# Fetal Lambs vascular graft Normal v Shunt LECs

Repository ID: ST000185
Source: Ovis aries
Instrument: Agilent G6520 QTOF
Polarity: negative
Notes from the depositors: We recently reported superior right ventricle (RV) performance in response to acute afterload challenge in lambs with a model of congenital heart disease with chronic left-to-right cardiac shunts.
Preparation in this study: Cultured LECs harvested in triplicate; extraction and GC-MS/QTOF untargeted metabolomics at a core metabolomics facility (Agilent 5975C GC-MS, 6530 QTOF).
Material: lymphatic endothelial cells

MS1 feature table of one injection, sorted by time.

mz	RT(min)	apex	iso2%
350.310	2.07	1.6e3	-
390.286	2.07	1.2e3	-
241.215	2.07	1.1e3	-
375.273	2.07	7.7e2	-
166.060	2.09	1.4e3	-
219.174	2.09	1.3e3	-
394.367	2.09	1.2e3	-
307.192	2.09	1.0e3	-
348.322	2.11	1.3e3	-
998.006	2.11	1.2e3	-
396.223	2.11	1.2e3	-
401.323	2.11	1.1e3	-
239.056	2.11	1.0e3	-
208.071	2.11	8.5e2	-
397.347	2.12	1.2e3	-
827.986	2.12	1.2e3	-
206.163	2.12	1.0e3	-
149.004	2.12	1.0e3	-
207.137	2.12	1.0e3	-
896.016	2.12	1.0e3	-
253.141	2.12	9.6e2	-
177.038	2.12	8.3e2	-
166.062	2.14	1.2e3	-
90.986	2.14	1.1e3	-
368.326	2.14	1.0e3	-
367.210	2.14	1.0e3	-
225.006	2.14	1.0e3	-
163.015	2.14	8.8e2	-
420.877	2.14	8.0e2	-
253.090	2.16	1.6e3	-
339.337	2.16	1.3e3	-
235.129	2.16	9.1e2	-
384.826	2.16	8.7e2	-
311.307	2.16	8.4e2	-
390.812	2.17	1.5e3	-
398.838	2.17	1.4e3	-
392.840	2.17	1.0e3	-
168.964	2.17	9.2e2	-
350.850	2.19	1.4e3	-
291.196	2.19	1.2e3	-
263.994	2.19	9.4e2	-
241.217	2.21	1.4e3	-
304.990	2.21	1.2e3	-
356.854	2.21	1.0e3	-
807.989	2.21	1.0e3	-
306.275	2.21	9.8e2	-
335.316	2.21	9.0e2	-
472.888	2.22	1.0e3	-
253.027	2.22	9.9e2	-
424.838	2.22	8.0e2	-
432.905	2.24	9.2e2	-
321.210	2.24	8.9e2	-
119.135	2.26	9.3e2	-
138.020	2.26	9.2e2	-
313.019	2.26	9.1e2	-
466.891	2.27	1.1e3	-
164.998	2.27	1.1e3	-
420.871	2.27	8.3e2	-
160.915	2.27	7.7e2	-
354.856	2.31	1.1e3	-
286.974	2.31	1.0e3	-
484.938	2.31	9.9e2	-
430.908	2.31	8.6e2	-
235.181	2.31	7.9e2	-
276.947	2.32	1.6e3	-
969.006	2.32	1.6e3	-
994.033	2.32	1.5e3	-
361.009	2.32	1.4e3	-
1008.030	2.32	1.4e3	-
882.996	2.32	1.4e3	-
1032.986	2.32	1.3e3	-
389.291	2.32	1.2e3	-
249.151	2.32	1.0e3	-
172.831	2.32	9.0e2	-
1042.033	2.32	9.0e2	-
581.957	2.32	9.0e2	-
158.919	2.32	8.0e2	-
228.934	2.42	1.6e3	-
400.867	2.42	1.3e3	-
135.973	2.47	8.9e2	-
585.342	2.49	1.1e3	-
155.946	2.51	1.3e3	-
176.044	2.51	1.2e3	-
1186.151	2.51	9.2e2	-
189.005	2.52	1.5e3	-
416.885	2.52	1.1e3	-
243.969	2.52	1.0e3	-
342.960	2.52	8.1e2	-
313.234	2.52	7.7e2	-
412.858	2.54	1.5e3	-
289.968	2.54	1.3e3	-
480.918	2.54	1.3e3	-
392.845	2.54	1.2e3	-
444.930	2.54	1.1e3	-
290.968	2.54	1.1e3	-
1030.007	2.54	1.0e3	-
482.925	2.54	9.1e2	-
581.959	2.54	8.9e2	-
223.024	2.54	8.2e2	-
241.973	2.54	8.0e2	-
